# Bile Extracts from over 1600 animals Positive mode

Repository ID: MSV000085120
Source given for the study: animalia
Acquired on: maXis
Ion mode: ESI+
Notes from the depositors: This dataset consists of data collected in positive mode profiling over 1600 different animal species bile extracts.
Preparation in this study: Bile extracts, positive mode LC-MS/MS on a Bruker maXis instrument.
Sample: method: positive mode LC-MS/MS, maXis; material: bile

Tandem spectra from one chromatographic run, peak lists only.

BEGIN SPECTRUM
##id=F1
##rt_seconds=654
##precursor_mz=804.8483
m/z	Abundance
226.9499	1.00
158.9696	0.24
430.9066	0.24
362.9283	0.21
294.9429	0.14
226.8931	0.10
200.9501	0.10
566.8917	0.09
270.9742	0.07
363.8975	0.06
294.9048	0.06
770.8689	0.05
634.8707	0.05
364.9337	0.05
256.9542	0.05
498.9143	0.05
227.9405	0.05
464.9280	0.04
END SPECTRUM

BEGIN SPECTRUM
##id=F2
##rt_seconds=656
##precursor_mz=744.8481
m/z	Abundance
200.9529	1.00
226.9517	0.38
270.9821	0.32
336.9239	0.23
135.0034	0.14
158.9649	0.11
406.9405	0.08
269.9897	0.08
404.9186	0.08
404.8867	0.07
336.8649	0.07
362.9231	0.05
310.9689	0.05
337.9360	0.05
227.9635	0.05
447.9112	0.04
472.9823	0.04
201.9696	0.04
END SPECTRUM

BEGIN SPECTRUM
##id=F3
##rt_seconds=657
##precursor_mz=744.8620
m/z	Abundance
200.9528	1.00
226.9536	0.52
336.9256	0.35
135.0054	0.18
158.9649	0.17
270.9816	0.16
472.9036	0.12
265.9575	0.09
404.9061	0.08
271.9861	0.08
268.9492	0.06
200.9041	0.06
338.9697	0.06
202.9752	0.05
340.9534	0.05
308.9556	0.05
227.0843	0.05
474.9455	0.05
END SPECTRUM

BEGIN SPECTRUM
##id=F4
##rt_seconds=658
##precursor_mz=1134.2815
m/z	Abundance
1134.2806	1.00
226.9525	0.86
270.9687	0.20
430.9293	0.18
158.9697	0.18
362.9237	0.15
498.8983	0.14
294.9481	0.14
329.2423	0.13
566.8826	0.13
770.8370	0.12
226.9015	0.12
158.9468	0.12
465.2215	0.11
420.8791	0.11
355.0772	0.10
592.8251	0.10
430.8499	0.10
END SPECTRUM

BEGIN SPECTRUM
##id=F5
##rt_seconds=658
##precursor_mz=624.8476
m/z	Abundance
622.0282	1.00
623.0356	0.24
226.9539	0.20
539.9938	0.17
216.9256	0.12
558.0176	0.09
218.9193	0.09
455.9789	0.08
477.9686	0.06
393.9772	0.06
475.9638	0.05
200.9480	0.05
158.9623	0.05
539.9287	0.04
353.0166	0.04
477.0087	0.04
274.9131	0.04
331.9488	0.04
END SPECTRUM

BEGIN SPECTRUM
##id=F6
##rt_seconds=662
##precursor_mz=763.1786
m/z	Abundance
763.1758	1.00
226.9520	0.67
216.9222	0.18
158.9639	0.15
167.0551	0.14
200.9533	0.14
299.0541	0.13
301.0622	0.11
294.9399	0.11
361.0277	0.10
168.0629	0.10
225.0411	0.09
352.8860	0.08
359.0324	0.08
362.9296	0.07
355.0746	0.07
300.0588	0.07
356.0436	0.07
END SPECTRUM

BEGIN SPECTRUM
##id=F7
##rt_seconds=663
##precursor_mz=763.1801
m/z	Abundance
763.1801	1.00
226.9519	0.31
299.0586	0.11
301.0626	0.11
216.9247	0.10
225.0467	0.08
239.0960	0.08
300.0627	0.07
359.0203	0.07
167.0568	0.06
158.9649	0.06
240.0864	0.05
415.0487	0.04
361.0196	0.04
417.0195	0.04
241.0859	0.04
200.9414	0.03
227.0319	0.03
END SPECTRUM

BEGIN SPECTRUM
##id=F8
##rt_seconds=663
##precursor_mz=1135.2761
m/z	Abundance
1135.2795	1.00
1133.2733	0.91
226.9512	0.69
430.9110	0.14
158.9665	0.11
362.9245	0.10
270.9854	0.09
498.9136	0.08
1133.1327	0.08
1133.0726	0.08
294.9365	0.07
239.0852	0.07
586.9219	0.07
359.2213	0.07
447.8901	0.06
362.8875	0.06
558.8337	0.06
725.1064	0.06
END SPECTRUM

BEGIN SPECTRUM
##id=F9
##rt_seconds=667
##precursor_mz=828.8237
m/z	Abundance
226.9532	1.00
216.9256	0.25
362.9271	0.19
430.9262	0.18
158.9613	0.15
420.8804	0.14
200.9506	0.14
270.9811	0.12
352.8926	0.11
825.7256	0.10
294.9423	0.10
218.9217	0.10
285.9255	0.10
354.8809	0.09
336.9176	0.08
488.8949	0.07
424.1340	0.06
445.3873	0.06
END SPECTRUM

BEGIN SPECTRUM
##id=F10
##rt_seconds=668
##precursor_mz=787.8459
m/z	Abundance
226.9505	1.00
158.9636	0.19
243.9407	0.17
362.9146	0.11
312.0292	0.10
200.9585	0.09
379.9204	0.07
336.9330	0.07
244.9857	0.06
270.9714	0.06
498.9107	0.05
785.6909	0.05
430.9051	0.05
244.9686	0.05
176.0652	0.05
383.9688	0.04
380.9208	0.04
184.0720	0.04
END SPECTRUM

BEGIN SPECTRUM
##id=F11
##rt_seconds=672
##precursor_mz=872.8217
m/z	Abundance
226.9539	1.00
362.9164	0.56
430.8953	0.44
294.9370	0.22
158.9627	0.14
498.8941	0.12
227.9578	0.11
336.9264	0.11
430.8003	0.10
298.9714	0.10
808.4799	0.08
465.2214	0.08
363.9326	0.08
702.8327	0.08
433.9985	0.07
294.9050	0.07
197.0835	0.07
870.7522	0.06
END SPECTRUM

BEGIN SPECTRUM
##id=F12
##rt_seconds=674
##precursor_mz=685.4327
m/z	Abundance
685.4360	1.00
226.9512	0.15
200.9515	0.08
217.9988	0.06
348.9878	0.06
336.9170	0.06
276.9529	0.05
243.9427	0.05
204.1042	0.05
158.9729	0.04
404.8970	0.04
683.7033	0.04
162.0634	0.04
END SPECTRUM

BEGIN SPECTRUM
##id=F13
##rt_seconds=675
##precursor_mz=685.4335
m/z	Abundance
685.4431	1.00
226.9550	0.24
158.9502	0.12
276.9571	0.06
227.1034	0.05
356.1173	0.05
257.9601	0.04
417.3058	0.04
371.0978	0.04
END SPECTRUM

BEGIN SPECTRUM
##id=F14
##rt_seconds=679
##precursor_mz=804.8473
m/z	Abundance
226.9515	1.00
362.9272	0.33
430.9130	0.29
498.8974	0.10
158.9619	0.09
294.9365	0.07
227.9607	0.05
398.8726	0.05
228.9589	0.05
298.0154	0.05
270.9716	0.05
431.9045	0.05
312.0262	0.04
465.2041	0.04
200.9558	0.04
226.8856	0.04
256.9617	0.04
801.6195	0.04
END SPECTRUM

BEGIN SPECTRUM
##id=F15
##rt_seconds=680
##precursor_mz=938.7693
m/z	Abundance
226.9527	1.00
362.9232	0.31
430.9139	0.21
158.9660	0.16
294.9455	0.14
566.8967	0.08
227.9525	0.06
498.8887	0.06
460.8879	0.05
312.0445	0.05
363.9308	0.05
608.8668	0.05
267.0913	0.04
635.8934	0.04
702.8682	0.04
336.9207	0.04
770.8619	0.04
357.2547	0.04
END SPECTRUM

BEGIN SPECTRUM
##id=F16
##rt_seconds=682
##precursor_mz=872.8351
m/z	Abundance
226.9489	1.00
362.9254	0.45
430.9161	0.27
566.8771	0.16
333.3872	0.13
270.9800	0.12
200.9559	0.12
294.9444	0.09
498.8896	0.09
158.9544	0.07
301.1982	0.07
573.1677	0.06
227.9593	0.06
362.8108	0.05
250.1853	0.05
396.9771	0.05
712.7778	0.05
702.8609	0.04
END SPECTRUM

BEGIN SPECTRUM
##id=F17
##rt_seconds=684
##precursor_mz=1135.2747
m/z	Abundance
1135.2791	1.00
1133.2787	0.64
226.9521	0.39
362.9211	0.14
158.9683	0.11
430.9009	0.09
298.9684	0.05
702.8608	0.05
200.9513	0.04
392.8636	0.04
634.8943	0.04
226.0395	0.04
431.0797	0.04
385.0554	0.04
297.0588	0.04
217.0557	0.04
294.9221	0.04
498.8856	0.04
END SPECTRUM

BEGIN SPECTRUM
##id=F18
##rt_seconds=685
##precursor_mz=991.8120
m/z	Abundance
226.9536	1.00
362.9216	0.27
989.1957	0.15
430.9124	0.13
514.9501	0.12
294.9386	0.10
158.9660	0.10
988.2125	0.10
447.9020	0.10
515.8942	0.10
498.8988	0.09
447.9581	0.08
990.2203	0.08
134.9970	0.07
243.8961	0.07
378.9068	0.07
514.8940	0.07
269.9981	0.07
END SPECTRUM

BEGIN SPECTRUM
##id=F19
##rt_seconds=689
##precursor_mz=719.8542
m/z	Abundance
226.9511	1.00
158.9596	0.22
243.9513	0.15
243.9257	0.15
176.0612	0.14
379.9142	0.12
227.9548	0.10
362.9344	0.10
200.9463	0.10
175.0379	0.09
244.9659	0.07
226.9183	0.07
135.0077	0.06
355.0601	0.05
261.9796	0.05
255.9803	0.05
END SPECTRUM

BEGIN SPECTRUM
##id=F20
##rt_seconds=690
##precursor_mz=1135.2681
m/z	Abundance
1135.2637	1.00
1133.2727	0.76
226.9528	0.42
362.9290	0.19
158.9675	0.12
430.9247	0.12
498.9104	0.11
239.0814	0.08
702.8567	0.08
770.8661	0.07
200.9402	0.07
352.8951	0.06
566.8890	0.06
402.9818	0.06
429.0865	0.06
430.8391	0.05
770.7699	0.05
227.9588	0.05
END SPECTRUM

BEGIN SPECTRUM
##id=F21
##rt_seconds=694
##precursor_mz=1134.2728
m/z	Abundance
1134.2806	1.00
226.9518	0.45
158.9686	0.17
362.9209	0.15
239.0989	0.13
226.9130	0.11
294.9272	0.09
507.1876	0.09
702.8608	0.09
474.9449	0.08
356.0608	0.08
294.9073	0.07
429.1068	0.07
200.9539	0.07
369.1322	0.06
430.0956	0.06
240.0805	0.06
579.1227	0.06
END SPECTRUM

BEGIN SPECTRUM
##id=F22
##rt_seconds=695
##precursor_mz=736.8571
m/z	Abundance
226.9531	1.00
362.9303	0.30
158.9668	0.17
430.9194	0.16
294.9342	0.10
670.6065	0.09
256.9682	0.07
226.9106	0.06
227.9594	0.04
670.5717	0.04
270.9819	0.04
162.0526	0.04
230.9942	0.03
404.9161	0.03
228.9568	0.03
566.8989	0.03
498.9057	0.03
465.2238	0.03
END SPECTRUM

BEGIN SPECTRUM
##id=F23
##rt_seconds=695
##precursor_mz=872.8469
m/z	Abundance
226.9522	1.00
362.9279	0.37
430.9170	0.36
294.9433	0.17
566.8804	0.16
158.9670	0.15
227.9517	0.15
770.8524	0.12
498.8984	0.12
336.8507	0.08
226.9143	0.08
312.0543	0.07
406.9663	0.07
462.9807	0.07
360.9460	0.06
362.8702	0.06
808.4471	0.06
615.5140	0.06
END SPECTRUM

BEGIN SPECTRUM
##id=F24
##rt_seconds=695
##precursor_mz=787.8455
m/z	Abundance
226.9529	1.00
362.9275	0.24
243.9366	0.19
447.9052	0.19
244.9525	0.13
158.9597	0.12
312.0321	0.11
311.9304	0.11
294.9364	0.09
430.9183	0.09
449.0099	0.09
379.9236	0.08
226.9038	0.08
404.9153	0.08
227.9557	0.08
162.0526	0.07
404.9417	0.07
311.0034	0.07
END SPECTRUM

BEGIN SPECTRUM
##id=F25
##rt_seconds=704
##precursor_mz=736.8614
m/z	Abundance
226.9541	1.00
158.9677	0.18
362.9300	0.17
294.9409	0.16
430.9114	0.16
498.9060	0.05
328.9171	0.04
265.9753	0.04
270.9761	0.04
256.9693	0.04
200.9519	0.03
162.0480	0.03
311.9836	0.03
670.6119	0.03
362.8641	0.03
463.1823	0.03
671.6051	0.03
293.2000	0.03
END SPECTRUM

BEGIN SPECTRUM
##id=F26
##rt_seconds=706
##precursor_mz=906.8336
m/z	Abundance
226.9515	1.00
362.9258	0.41
430.9121	0.37
294.9377	0.13
158.9637	0.12
498.9008	0.08
363.9225	0.05
566.8854	0.04
227.9589	0.04
634.8892	0.03
270.9812	0.03
226.8803	0.02
431.8922	0.02
362.8430	0.02
200.9333	0.02
702.8426	0.02
298.0291	0.01
358.9584	0.01
END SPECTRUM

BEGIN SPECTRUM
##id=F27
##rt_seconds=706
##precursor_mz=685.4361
m/z	Abundance
685.4398	1.00
226.9507	0.18
298.9169	0.06
397.1718	0.05
144.9341	0.05
158.9667	0.05
213.0062	0.05
617.5052	0.05
END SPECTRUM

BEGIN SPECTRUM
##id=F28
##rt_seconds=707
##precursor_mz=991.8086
m/z	Abundance
226.9527	1.00
362.9188	0.31
430.9078	0.21
447.9148	0.18
379.9117	0.18
312.0385	0.17
158.9644	0.16
515.8754	0.12
243.9372	0.12
465.2268	0.11
498.9024	0.10
447.0019	0.09
294.9330	0.09
447.8826	0.08
376.9450	0.08
162.0563	0.07
651.8502	0.07
381.0510	0.07
END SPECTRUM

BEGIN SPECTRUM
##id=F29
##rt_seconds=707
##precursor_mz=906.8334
m/z	Abundance
226.9529	1.00
362.9254	0.43
430.9134	0.30
294.9419	0.14
498.8872	0.09
158.9662	0.08
566.8917	0.05
227.9543	0.05
634.8612	0.04
363.9319	0.03
431.8916	0.03
431.9279	0.02
363.8996	0.02
228.9550	0.02
352.8987	0.02
362.8323	0.02
298.0292	0.01
432.9204	0.01
END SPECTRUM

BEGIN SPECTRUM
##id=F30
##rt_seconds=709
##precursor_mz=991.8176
m/z	Abundance
226.9523	1.00
362.9229	0.25
430.9112	0.20
379.9208	0.19
294.9343	0.16
447.8994	0.14
158.9667	0.13
135.0062	0.12
498.8998	0.10
270.9724	0.10
227.9723	0.08
255.9805	0.08
243.9258	0.08
336.9331	0.07
311.9308	0.07
312.0360	0.07
516.0036	0.06
380.0336	0.06
END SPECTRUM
